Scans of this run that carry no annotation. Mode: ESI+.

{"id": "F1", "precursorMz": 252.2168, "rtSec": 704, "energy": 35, "mz": [207.0922, 208.1216], "intensity": [100, 7]}

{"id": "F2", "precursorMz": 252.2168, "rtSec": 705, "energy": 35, "mz": [207.0681, 208.1250], "intensity": [100, 9]}

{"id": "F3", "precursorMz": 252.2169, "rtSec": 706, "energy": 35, "mz": [207.0890, 208.2121], "intensity": [100, 8]}

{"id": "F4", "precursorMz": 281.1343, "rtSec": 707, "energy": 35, "mz": [144.9172, 162.9974, 180.0044, 264.0806, 265.0709], "intensity": [7, 15, 49, 100, 8]}

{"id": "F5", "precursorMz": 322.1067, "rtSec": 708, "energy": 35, "mz": [157.9851, 176.0154, 193.0153, 194.0378, 233.1243, 304.0431], "intensity": [7, 14, 100, 7, 5, 6]}

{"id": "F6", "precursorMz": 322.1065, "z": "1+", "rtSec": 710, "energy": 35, "mz": [158.0411, 176.0427, 193.0350, 194.1698, 233.0832, 304.1012], "intensity": [8, 14, 100, 8, 5, 7]}

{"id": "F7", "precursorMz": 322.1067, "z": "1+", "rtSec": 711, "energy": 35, "mz": [158.0489, 176.0128, 193.0660, 194.1806, 233.1245, 304.0958], "intensity": [7, 13, 100, 7, 5, 6]}

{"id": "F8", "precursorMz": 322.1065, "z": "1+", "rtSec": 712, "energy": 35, "mz": [158.0019, 176.1543, 193.0469, 194.0368, 304.0916], "intensity": [7, 12, 100, 7, 5]}

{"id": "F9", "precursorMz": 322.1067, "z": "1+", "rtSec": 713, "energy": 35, "mz": [158.0108, 176.0096, 193.0445, 194.0132, 233.1085, 304.1626], "intensity": [7, 11, 100, 7, 4, 5]}

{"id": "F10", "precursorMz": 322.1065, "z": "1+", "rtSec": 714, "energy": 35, "mz": [157.9872, 176.0403, 193.0120, 194.0489, 233.0495, 304.1255], "intensity": [7, 12, 100, 6, 4, 6]}

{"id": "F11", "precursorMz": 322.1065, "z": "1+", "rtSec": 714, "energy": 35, "mz": [158.0344, 176.0348, 193.0593, 194.1474, 233.0168, 304.0156], "intensity": [8, 13, 100, 5, 4, 5]}

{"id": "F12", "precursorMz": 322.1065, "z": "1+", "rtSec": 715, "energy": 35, "mz": [157.9588, 176.0305, 192.9884, 194.0652, 233.0345, 304.0927], "intensity": [6, 13, 100, 7, 4, 7]}

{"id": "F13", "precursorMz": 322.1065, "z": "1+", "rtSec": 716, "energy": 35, "mz": [158.0138, 175.9890, 193.0481, 194.0732, 304.0250], "intensity": [7, 13, 100, 6, 6]}

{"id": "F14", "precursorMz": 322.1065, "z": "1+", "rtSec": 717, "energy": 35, "mz": [158.0635, 176.1173, 193.0091, 194.0817, 233.0445, 304.0940], "intensity": [7, 14, 100, 7, 4, 7]}

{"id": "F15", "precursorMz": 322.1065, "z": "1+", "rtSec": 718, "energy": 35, "mz": [157.9652, 176.0216, 193.0120, 194.0928, 233.0503, 304.0937], "intensity": [7, 13, 100, 6, 5, 7]}

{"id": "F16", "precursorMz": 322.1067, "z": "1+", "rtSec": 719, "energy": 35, "mz": [158.0751, 176.0394, 193.0152, 194.1050, 232.9750, 304.0742], "intensity": [7, 13, 100, 6, 5, 6]}

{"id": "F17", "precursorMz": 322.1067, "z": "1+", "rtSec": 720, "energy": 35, "mz": [157.9370, 176.1465, 192.9960, 193.9985, 233.0377, 304.1389], "intensity": [7, 13, 100, 7, 5, 4]}

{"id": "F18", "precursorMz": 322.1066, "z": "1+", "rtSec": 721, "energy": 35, "mz": [157.9438, 176.0729, 193.0116, 193.9881, 233.0753, 304.2151], "intensity": [7, 13, 100, 6, 5, 8]}

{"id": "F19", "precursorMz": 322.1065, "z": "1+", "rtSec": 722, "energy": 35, "mz": [157.9735, 176.1188, 193.0128, 194.1123, 233.0772, 304.2523], "intensity": [8, 13, 100, 9, 5, 5]}

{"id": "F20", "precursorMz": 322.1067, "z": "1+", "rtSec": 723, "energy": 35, "mz": [158.0383, 176.0439, 193.0779, 194.1535, 233.0515, 304.1246], "intensity": [8, 12, 100, 7, 5, 6]}

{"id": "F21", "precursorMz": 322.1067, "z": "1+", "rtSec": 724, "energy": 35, "mz": [158.0309, 176.0770, 193.0284, 194.0787, 233.0320, 304.1147], "intensity": [8, 12, 100, 7, 4, 6]}

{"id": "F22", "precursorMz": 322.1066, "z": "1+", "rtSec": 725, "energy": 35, "mz": [158.0974, 176.0116, 193.0450, 194.0566, 233.0166, 304.0658], "intensity": [7, 12, 100, 6, 5, 6]}

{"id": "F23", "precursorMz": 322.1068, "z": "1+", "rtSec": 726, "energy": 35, "mz": [158.0682, 176.0491, 192.9954, 194.0891, 233.1089, 304.1233], "intensity": [6, 13, 100, 7, 5, 7]}

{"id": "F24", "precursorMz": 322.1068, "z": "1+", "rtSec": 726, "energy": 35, "mz": [158.0227, 176.1067, 193.0551, 194.0816, 233.0689, 304.1622], "intensity": [8, 13, 100, 6, 5, 6]}

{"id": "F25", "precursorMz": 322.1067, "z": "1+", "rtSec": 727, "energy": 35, "mz": [158.0859, 176.0382, 193.0066, 194.1102, 233.0841, 304.1088], "intensity": [7, 12, 100, 8, 4, 6]}

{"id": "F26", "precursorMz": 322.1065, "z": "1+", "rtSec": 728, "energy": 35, "mz": [158.0742, 176.0172, 192.9910, 194.1207, 233.0457, 304.1408], "intensity": [7, 12, 100, 7, 5, 6]}

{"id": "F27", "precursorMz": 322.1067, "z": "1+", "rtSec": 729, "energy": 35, "mz": [158.0473, 176.0266, 193.0624, 194.1728, 233.0114, 304.0850], "intensity": [8, 13, 100, 6, 5, 6]}

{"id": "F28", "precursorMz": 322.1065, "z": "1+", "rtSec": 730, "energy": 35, "mz": [158.0908, 176.0562, 193.0422, 194.0941, 233.0446, 304.1600], "intensity": [6, 13, 100, 7, 5, 6]}

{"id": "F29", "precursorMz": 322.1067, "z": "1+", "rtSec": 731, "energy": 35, "mz": [158.0813, 176.0399, 193.0187, 194.0649, 233.0327, 304.1945], "intensity": [7, 13, 100, 6, 5, 6]}

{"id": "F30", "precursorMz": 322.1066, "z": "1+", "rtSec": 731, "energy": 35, "mz": [158.0569, 176.0648, 193.0433, 194.1843, 233.1433, 304.1432], "intensity": [7, 14, 100, 7, 4, 6]}

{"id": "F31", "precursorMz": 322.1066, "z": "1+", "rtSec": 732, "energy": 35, "mz": [157.9760, 176.0638, 193.0320, 194.1116, 233.0965, 304.0649], "intensity": [6, 12, 100, 6, 5, 6]}

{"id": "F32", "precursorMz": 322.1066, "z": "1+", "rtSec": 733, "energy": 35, "mz": [158.0296, 175.9919, 193.0633, 194.1534, 233.0195, 304.0468], "intensity": [8, 15, 100, 8, 5, 6]}

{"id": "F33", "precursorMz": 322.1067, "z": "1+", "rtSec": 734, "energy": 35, "mz": [157.9539, 176.0475, 192.9999, 194.0121, 233.0803, 304.1284], "intensity": [7, 12, 100, 7, 4, 6]}

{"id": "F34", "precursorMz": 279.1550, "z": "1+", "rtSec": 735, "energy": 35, "mz": [86.0852, 130.0818, 132.0574, 148.0141], "intensity": [7, 4, 86, 100]}

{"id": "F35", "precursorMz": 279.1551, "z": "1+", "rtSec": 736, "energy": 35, "mz": [86.0032, 130.0561, 132.0420, 148.0250], "intensity": [7, 4, 89, 100]}

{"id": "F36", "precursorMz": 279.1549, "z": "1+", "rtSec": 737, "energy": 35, "mz": [86.1205, 130.0000, 132.0955, 147.9925], "intensity": [7, 5, 81, 100]}

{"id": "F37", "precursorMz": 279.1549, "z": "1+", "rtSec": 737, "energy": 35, "mz": [86.0608, 130.0104, 132.0335, 148.0429], "intensity": [8, 5, 84, 100]}

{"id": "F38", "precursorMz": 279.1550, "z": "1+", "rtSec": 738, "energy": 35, "mz": [86.0926, 132.1405, 147.9839], "intensity": [6, 81, 100]}

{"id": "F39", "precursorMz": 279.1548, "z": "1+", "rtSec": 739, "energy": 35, "mz": [86.0093, 130.0973, 132.0063, 147.9514], "intensity": [7, 5, 85, 100]}

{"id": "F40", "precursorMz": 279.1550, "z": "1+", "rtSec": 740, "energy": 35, "mz": [130.0174, 132.0359, 148.0379], "intensity": [5, 78, 100]}

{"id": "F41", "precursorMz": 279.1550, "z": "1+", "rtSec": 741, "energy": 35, "mz": [86.0095, 129.9546, 132.1487, 148.0046], "intensity": [6, 5, 78, 100]}

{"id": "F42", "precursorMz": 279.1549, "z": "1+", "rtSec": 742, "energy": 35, "mz": [86.0849, 130.0219, 131.9702, 148.0128], "intensity": [7, 5, 82, 100]}

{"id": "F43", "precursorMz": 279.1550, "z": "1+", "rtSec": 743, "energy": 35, "mz": [86.0123, 129.9294, 132.0627, 148.0327], "intensity": [7, 5, 84, 100]}

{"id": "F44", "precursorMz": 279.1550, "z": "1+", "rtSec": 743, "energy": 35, "mz": [86.1192, 130.0380, 132.0249, 148.0404], "intensity": [5, 5, 83, 100]}

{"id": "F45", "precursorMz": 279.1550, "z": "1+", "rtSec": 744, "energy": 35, "mz": [86.0265, 129.9760, 132.0695, 148.0082], "intensity": [7, 5, 86, 100]}

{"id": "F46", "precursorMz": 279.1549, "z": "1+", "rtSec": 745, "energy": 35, "mz": [86.0278, 130.1245, 132.0667, 147.9692], "intensity": [7, 6, 84, 100]}

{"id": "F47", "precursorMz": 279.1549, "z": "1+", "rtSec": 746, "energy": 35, "mz": [86.0111, 130.0830, 132.0304, 147.9701], "intensity": [7, 6, 83, 100]}

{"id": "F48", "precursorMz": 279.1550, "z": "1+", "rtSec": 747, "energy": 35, "mz": [86.0363, 130.0277, 132.0555, 148.0137, 204.8505, 233.0203], "intensity": [8, 6, 90, 100, 6, 4]}

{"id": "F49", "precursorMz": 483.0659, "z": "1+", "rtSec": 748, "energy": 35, "mz": [334.1341, 334.9633, 336.0107], "intensity": [15, 100, 5]}

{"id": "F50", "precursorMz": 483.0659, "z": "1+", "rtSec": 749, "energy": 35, "mz": [334.2609, 335.0067, 335.9864], "intensity": [10, 100, 5]}

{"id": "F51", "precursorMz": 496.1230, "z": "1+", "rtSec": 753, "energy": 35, "mz": [193.0669, 322.1358, 323.2382, 367.0682, 368.0851], "intensity": [24, 100, 8, 74, 8]}

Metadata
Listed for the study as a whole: Lotus japonicus, blank sample
Acquired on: LTQ-FT (Thermo Fisher Scientific)
Run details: organism: Lotus japonicus; tissue: flower; ecotype: MG-20
Title: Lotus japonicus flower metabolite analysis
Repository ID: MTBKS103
